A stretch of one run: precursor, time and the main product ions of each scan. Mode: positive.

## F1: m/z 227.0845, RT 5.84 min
87.0166 30
91.0568 29
93.0100 23
94.9839 29
95.0014 24
97.9917 25
105.0704 26
107.0840 100
110.9754 51
111.9756 22
114.0341 40
116.0041 25
125.9891 22
133.0965 21
135.0812 64
136.9516 24
142.9978 24
143.9562 21
147.9933 22
149.0362 27
152.9588 25
156.9743 27
161.0630 32
163.0620 25
164.9281 32
166.9349 24
168.9544 26
178.9702 24
182.9323 28
184.9772 28
186.9640 42
192.0278 23
199.9429 29
200.9516 24
209.9512 26
216.9233 29

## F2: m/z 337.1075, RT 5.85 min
119.0875 47
145.9882 44
155.9492 55
185.0028 47
186.9923 57
189.0116 39
198.9227 37
212.0269 40
214.9307 47
216.9292 49
224.9158 42
228.9993 54
234.1357 46
242.9231 37
252.8746 48
256.8899 43
258.8770 47
258.9013 39
260.9316 49
268.9331 38
274.8976 85
275.8934 51
276.8882 69
283.8439 40
292.9017 100
293.9033 40
294.9116 53
296.9032 39
296.9272 46
297.9191 38
300.1251 40
300.9186 44
312.9170 52
313.9232 38
318.1902 38
330.9141 58

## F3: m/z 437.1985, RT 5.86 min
103.0200 2
108.9946 2
110.9745 3
116.0149 4
131.0176 2
135.0827 2
140.9855 3
143.0026 2
144.0269 11
147.0337 2
153.0303 4
155.0080 2
157.0641 4
166.0399 18
167.0043 2
168.0334 2
169.0481 3
171.0329 2
177.0398 3
185.0142 5
203.0198 4
203.0760 2
219.9589 2
221.0346 2
222.0507 2
228.1117 3
229.0848 4
245.0418 2
259.0948 8
276.9456 2
285.9872 3
303.1214 32
304.1256 7
319.8929 3
377.8704 2
437.1983 100

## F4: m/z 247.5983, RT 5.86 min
91.0553 7
98.9764 42
102.9702 6
105.0715 18
107.0860 81
110.9756 38
114.0321 15
119.0876 9
120.0298 10
124.0354 6
124.9915 21
128.9859 8
129.0591 6
131.0085 6
131.0319 6
133.0398 24
133.0656 10
134.0297 14
135.0350 6
135.0814 100
136.9915 23
140.9899 16
142.0461 6
143.0350 12
155.0047 9
158.9984 8
160.0643 6
161.0143 11
167.0018 9
169.0537 15
178.0604 16
185.0158 17
191.0385 8
203.0239 8
209.0463 18
233.0521 11

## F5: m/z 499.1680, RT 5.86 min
110.9782 38
136.9944 24
140.9881 37
167.0006 36
173.0123 31
185.0134 74
186.7991 30
191.0279 23
203.0236 26
209.0518 28
215.0374 52
227.0612 35
229.0475 28
231.0183 44
233.0519 65
234.0490 30
235.0816 28
247.0701 46
249.0290 32
251.0602 49
253.0750 55
265.0792 29
269.0756 24
276.9423 26
307.0894 40
319.0868 44
323.1296 32
337.0981 100
365.0915 56
417.8567 23
426.8342 24
437.1988 67
437.2570 28
438.2046 45
453.1624 62
472.1740 40

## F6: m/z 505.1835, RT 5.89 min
124.9547 21
135.0822 21
140.9585 17
161.0226 17
169.0993 18
182.0854 18
216.0332 19
246.9598 18
253.0818 21
271.0915 20
282.9226 21
293.0714 22
303.1223 31
308.9254 17
311.1331 14
316.8992 17
329.1136 16
331.0553 20
331.1820 15
335.9108 17
339.3006 17
339.4033 22
353.3517 19
360.8470 17
368.8719 16
371.9706 19
373.8654 20
379.0319 15
396.3671 19
413.8875 20
437.1985 100
437.3418 17
438.2008 42
440.2016 20
455.6935 19
457.1707 23

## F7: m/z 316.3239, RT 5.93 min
106.0897 27
107.0894 27
114.9114 34
133.0598 38
135.0808 29
140.9230 27
159.9863 29
161.0276 24
162.9362 25
175.8924 41
180.9568 28
186.9277 23
202.9711 31
214.9201 27
218.9241 35
219.1715 24
222.8848 26
232.9290 28
233.9469 25
242.9355 30
249.9053 37
255.2887 24
258.9171 23
259.9043 23
260.9063 30
262.9258 40
263.8916 24
267.9190 31
268.9266 30
268.9657 32
269.9164 23
272.8967 30
286.8865 32
301.1016 23
304.8429 25
316.3213 100

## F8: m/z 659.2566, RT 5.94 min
119.0853 27
148.1241 22
206.9285 23
241.0902 17
322.8434 35
423.1621 18
427.0480 18
437.1920 21
454.8739 19
461.0494 21
470.7922 16
479.1945 97
480.1934 23
483.3372 14
496.3086 21
497.2023 100
497.2490 19
498.2195 47
499.2169 20
505.0233 20
505.8600 23
509.6540 18
522.2664 19
523.1354 17
524.8027 23
524.8894 16
541.7565 18
546.9338 20
550.9438 22
551.2803 23
562.2689 22
596.0721 20
596.7552 15
605.7883 24
616.7905 24
659.2471 19

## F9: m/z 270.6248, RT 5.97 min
98.9770 30
107.0858 77
110.9742 30
112.9923 49
113.0184 35
119.0875 28
128.9709 30
135.0815 100
136.0877 27
136.9341 51
138.0601 29
148.9889 27
152.9539 28
155.0022 58
158.9333 27
162.9451 26
164.0699 34
169.0497 48
178.0555 26
192.9750 29
194.9123 28
198.9311 27
201.9969 28
203.9135 29
203.9362 29
206.9342 56
210.9791 27
214.9668 27
225.9437 27
226.9260 28
227.1539 27
233.0439 35
244.9155 30
251.0676 32
251.9229 31
269.0702 31

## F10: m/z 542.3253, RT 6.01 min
98.9840 10
121.1062 11
135.0102 10
146.9827 100
147.1158 9
148.9876 9
166.0361 11
177.0001 12
184.0755 62
197.1359 10
275.1105 10
284.1458 10
325.0966 11
336.7028 11
337.0863 13
337.2755 65
338.2800 22
339.9791 10
343.8579 15
359.2599 14
360.2707 14
360.8470 15
361.2769 16
395.4845 11
410.8430 17
424.4806 9
433.4714 14
442.8195 10
451.4887 9
460.8101 10
475.7843 9
479.4814 10
480.4827 14
483.2522 16
504.8713 11
542.3275 16

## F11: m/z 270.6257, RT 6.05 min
107.0853 52
110.9754 44
111.0152 60
112.9951 92
114.9647 50
119.0853 49
135.0818 81
136.0215 59
136.0726 53
136.9313 100
148.9172 44
156.9922 48
158.9684 55
169.0527 57
170.1257 55
172.9547 46
178.0130 58
178.0610 47
179.9967 47
194.9179 55
199.9091 57
200.0696 50
201.9573 44
202.0874 55
206.9273 91
210.9679 86
220.0888 44
221.9261 51
228.9852 51
244.9424 54
247.1193 44
248.0117 48
252.0619 48
258.8979 44
260.9160 55
262.9355 47

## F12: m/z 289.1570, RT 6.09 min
90.9809 27
98.9820 31
104.1108 38
110.9670 20
116.0620 21
118.9199 34
125.0005 33
129.0704 22
133.0414 25
136.9317 100
140.9254 18
142.9051 24
154.9469 25
162.9462 19
172.9538 25
173.1188 22
174.8908 25
180.9633 40
181.9189 22
184.0776 33
185.9107 24
186.8998 26
192.9528 21
194.9123 30
197.0074 20
202.9427 21
207.9805 18
214.9464 20
224.9158 19
224.9397 22
230.9339 19
238.9289 23
239.9420 23
254.9423 29
255.9092 22
274.2595 22

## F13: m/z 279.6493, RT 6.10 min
104.1073 46
106.0724 12
107.0885 16
109.1027 15
112.9913 51
125.0008 26
130.0467 19
131.0005 19
133.0598 14
136.9304 20
149.0387 13
160.0392 14
160.9595 15
161.0478 13
162.9492 18
163.0112 12
164.0113 14
170.0556 16
180.9592 12
181.0288 17
182.9862 12
184.0732 100
195.9194 14
198.9648 13
222.1960 14
240.0968 14
241.1057 17
243.1247 12
251.0967 14
254.9581 19
255.0885 12
263.8884 13
269.9295 13

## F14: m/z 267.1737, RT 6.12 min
98.9839 100
99.8571 11
103.0564 14
107.0852 19
110.9733 16
116.9319 17
118.9225 18
118.9464 20
120.9232 14
133.0598 8
136.9305 23
154.9467 26
155.9243 19
163.9552 23
170.9600 14
175.1225 12
179.9727 20
182.9081 14
184.8999 26
186.9243 20
196.9040 16
198.9592 19
210.9762 13
221.9291 16
222.9323 16
240.8987 15
250.8626 16
251.0644 17

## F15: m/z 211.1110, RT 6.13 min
89.1131 18
97.9564 47
97.9865 44
98.0575 44
98.9841 43
106.9618 48
115.9698 100
116.9299 37
118.9203 30
120.9429 34
122.9477 44
124.9725 30
125.9891 39
126.9672 45
133.9774 89
134.9475 98
135.9565 40
138.9666 25
140.9634 44
142.9836 44
143.9453 52
144.9800 50
145.9906 41
152.9490 37
156.9798 49
158.9690 47
162.9756 53
170.9600 54
174.9909 24
176.9895 35
183.0616 31
194.9111 29
196.9055 40
198.1123 34
198.9227 50
206.9113 32

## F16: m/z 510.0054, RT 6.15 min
104.1056 50
184.0748 100
196.0977 29
303.9609 43
338.2786 23
347.9146 29
374.8704 51
388.8432 40
388.8928 61
391.0086 39
392.8367 41
394.8154 24
395.3336 43
400.8292 46
402.8523 45
405.0799 34
406.8483 23
406.9085 37
407.8324 27
409.2162 31
410.8806 31
419.1799 29
425.0598 36
432.8211 26
437.8456 40
445.8147 27
446.1972 28
448.8665 43
458.8726 36
461.8232 32
462.1911 29
465.9639 32
471.1421 25
473.2395 27
508.2217 31
508.3504 55

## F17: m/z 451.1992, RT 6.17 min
161.0478 26
163.0289 25
182.9323 29
203.1753 31
210.9878 31
238.0683 27
244.0410 38
256.8971 26
257.2673 25
274.8828 23
278.9231 30
286.8764 33
313.2788 27
314.2865 25
314.8618 35
331.8995 32
338.2127 30
343.3267 26
351.1324 33
355.9453 31
358.8725 30
362.9634 33
367.0128 27
368.8872 26
369.0210 30
369.1433 44
370.0157 31
384.8740 25
385.8311 30
387.1598 35
400.2994 31
405.1687 100
409.0108 34
418.8540 26
423.1786 60
423.2245 27

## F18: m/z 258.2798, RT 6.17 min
96.9315 51
97.9570 38
114.9242 25
116.0642 33
134.9813 47
152.9318 39
152.9539 39
155.9218 24
163.9629 46
191.9451 44
192.9390 25
193.1436 41
194.9135 36
198.9187 44
198.9395 28
199.9204 73
200.9274 71
201.9403 42
210.9299 31
211.9631 50
212.9203 29
213.9351 33
216.9187 61
217.9211 30
218.9340 71
230.9369 38
234.9391 100
235.9551 40
236.1499 40
236.9466 47
237.9547 35
238.9504 29
251.1622 42
252.9555 45
254.9562 53
255.9601 33

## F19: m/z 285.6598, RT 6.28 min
104.1077 44
112.9922 71
118.9198 59
121.0217 22
131.0017 40
136.9369 21
139.0322 34
158.0388 49
162.9482 26
166.0636 22
180.9553 33
184.0746 100
192.9547 29
193.2100 21
198.9395 48
203.9164 21
204.8895 23
210.9723 53
221.9261 25
223.9140 26
224.1076 34
226.0275 26
232.9708 20
234.9891 22
240.0962 21
242.9231 21
244.9217 33
252.0366 23
260.9211 25
262.9387 31
266.8971 24
268.1406 26
268.3016 22
269.3072 35
270.9178 29
281.9259 26

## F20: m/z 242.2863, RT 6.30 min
93.0714 27
102.0929 100
105.0724 46
115.9741 14
117.0332 24
121.9650 53
125.9355 51
129.0523 29
133.9336 56
135.9774 32
136.9283 35
140.9797 51
147.9425 59
158.9684 9
167.0635 53
179.0394 53
179.0607 16
182.9942 28
183.0939 20
191.9361 55
192.9058 63
193.9438 49
199.9992 32
207.2006 14
212.9174 15
214.1360 36
216.9233 62
232.9647 53

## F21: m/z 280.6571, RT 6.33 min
104.1080 19
112.9909 18
118.9220 49
124.9998 65
130.0285 13
133.0139 14
136.9322 100
149.0303 13
154.9439 16
166.0632 20
172.9558 28
174.9495 16
175.9584 11
176.9604 12
180.9560 38
181.0288 21
182.9404 12
184.0764 76
185.0765 27
189.9019 12
192.9597 57
210.9696 28
228.9826 18
233.9651 11
240.1018 78
242.9075 13
246.9885 13
254.9995 12

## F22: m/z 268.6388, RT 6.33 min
97.0648 60
103.0928 54
123.0488 62
129.0907 62
131.0928 39
135.0021 41
136.9294 80
138.9290 49
146.9927 44
147.9183 41
148.0393 64
149.0119 49
149.1018 57
154.9417 39
156.0859 58
166.9375 37
167.0404 69
169.9285 41
170.9105 44
172.9512 47
180.9378 60
184.0700 44
187.8751 48
192.9573 100
195.9473 45
196.9431 37
207.2120 50
208.0092 36
209.1532 43
210.9656 88
211.0051 55
212.9436 63
226.9503 68
230.9400 51
240.1178 70
244.9466 46

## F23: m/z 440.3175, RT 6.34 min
97.0981 7
98.9829 14
98.9998 11
112.1125 10
124.0154 7
125.0036 15
155.0101 17
168.0889 6
173.0271 7
176.0191 6
214.1535 7
266.2867 100
266.3252 9
267.2914 22
268.2974 8
272.9263 7
284.2982 25
285.3072 7
288.9194 9
296.8755 8
296.9135 8
298.0531 6
301.9725 9
346.8982 9
356.8921 7
359.8610 10
359.9969 9
364.2736 8
373.2307 8
381.2942 12
411.8372 9
414.8435 8
421.1912 8
424.8260 7
435.8697 8
438.3080 6

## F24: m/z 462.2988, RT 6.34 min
120.9672 24
146.0002 20
176.9933 42
178.9942 22
195.0130 34
215.1419 20
279.9045 19
308.2996 21
311.8427 28
321.2470 22
334.8720 21
339.2147 19
343.1939 22
366.0526 28
366.0906 21
368.8910 19
370.8852 17
373.9462 20
376.8652 26
379.8887 24
380.0749 23
382.8892 26
399.2278 22
400.2192 18
408.0092 26
417.1613 18
417.2425 100
418.2403 38
419.2546 31
419.3103 18
420.2373 21
420.2686 21
421.1796 24
421.2501 17
421.7346 24
437.2024 28

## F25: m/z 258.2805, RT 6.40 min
96.9295 24
102.9334 29
102.9655 23
104.1117 18
109.1027 23
118.9215 26
133.9797 23
136.9326 22
151.0450 21
154.9453 62
158.9232 20
162.9451 21
174.9909 26
180.9619 19
182.9727 23
191.9419 31
198.9161 40
199.9204 20
199.9936 20
200.9315 82
207.9576 24
210.9097 24
212.9233 18
216.9301 25
218.9379 56
232.9282 22
234.9401 30
236.9513 100
237.9473 21
239.9420 25
242.9324 24
243.1620 18
252.9557 41
253.9518 19
254.9613 39
255.9555 26

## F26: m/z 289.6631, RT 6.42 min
104.1094 23
112.9896 28
125.0004 16
131.0017 19
155.0260 19
162.9471 28
166.0618 30
170.9236 16
177.0266 16
180.9539 30
181.0288 31
184.0752 100
192.9527 19
212.9465 19
213.9480 18
222.9383 16
225.8898 16
228.9722 16
236.9886 17
237.9989 18
240.1010 26
244.9591 16
252.9537 23
254.9990 33
255.9665 18
255.9995 31
256.0971 18
256.9737 16
257.7687 22
258.0244 18
258.8882 16
261.1700 18
262.1003 19
271.9343 26
272.1903 19
282.9025 19

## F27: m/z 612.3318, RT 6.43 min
104.1084 46
120.9648 22
121.9342 18
262.0769 29
268.3003 18
292.0434 18
312.1274 26
398.8394 19
445.2014 17
449.1975 18
451.1843 17
461.2246 17
463.2148 18
466.7203 17
479.3507 17
483.2005 22
483.3459 21
485.2658 100
486.2637 45
487.3358 25
488.7427 28
495.8210 18
499.9109 19
500.7656 18
507.2192 22
509.2227 21
512.2497 20
525.2314 18
530.3293 22
544.3439 50
545.3425 22
549.8279 17
560.2886 27
568.8002 21
574.8060 20
590.8097 29

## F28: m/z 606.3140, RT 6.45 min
104.1063 100
107.0873 19
172.9565 22
203.0051 20
233.1196 19
236.9855 19
254.9919 27
264.9628 18
268.0366 22
300.0562 20
308.1424 23
340.2370 22
354.8647 19
427.2578 18
432.1176 19
445.1384 18
445.1923 18
455.0394 20
457.6967 18
457.8116 18
463.2263 28
467.7399 25
479.5773 33
480.3141 18
501.2315 17
504.2873 52
504.3438 20
505.2689 19
508.7659 20
533.8367 18
542.8178 25
553.7784 24
560.3043 46
583.4219 21
603.2535 20
606.3087 45

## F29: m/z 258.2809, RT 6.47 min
98.9721 28
104.1097 21
114.0957 21
115.9677 22
118.9239 51
125.0014 20
134.9420 16
136.9324 45
152.9638 20
158.9258 18
160.9266 31
166.0618 15
169.0217 21
180.9619 22
182.9377 23
185.9026 20
191.9368 25
194.0796 15
194.9165 35
198.9242 30
200.9278 77
201.9318 17
212.9174 17
215.1857 24
216.9320 28
218.9384 57
218.9771 15
222.9561 29
230.9430 25
233.9682 22
234.9387 76
236.9475 100
237.9444 25
240.9388 30
252.9578 41
254.9632 27

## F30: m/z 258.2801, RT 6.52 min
101.9502 26
124.9992 38
128.0639 30
136.9329 55
153.9573 29
158.9308 30
162.9197 28
170.9184 27
175.1146 32
175.9135 27
176.9392 33
177.9015 34
182.9324 34
186.9079 37
193.9272 33
196.9459 42
198.9180 66
199.0294 28
200.9263 33
202.8180 35
211.8762 30
212.9187 30
213.9322 34
216.9308 43
218.9387 32
223.9379 33
224.0242 30
230.9369 34
232.9343 27
234.9435 28
235.9419 31
236.9503 100
237.9639 33
252.9474 35
254.9659 31
255.0376 45

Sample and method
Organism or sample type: Homo sapiens
Acquired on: maXis
Study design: Longitudinal sputum samples from a single cystic fibrosis patient over about four years, covering four pulmonary exacerbation events. The study asks whether lipids and other metabolites track exacerbation, treatment and stable states in this individual.
This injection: method: maXis qTOF, positive mode; clinical group: cystic fibrosis; material: sputum; extract: ethyl acetate then methanol
Title: 4y longitudinal
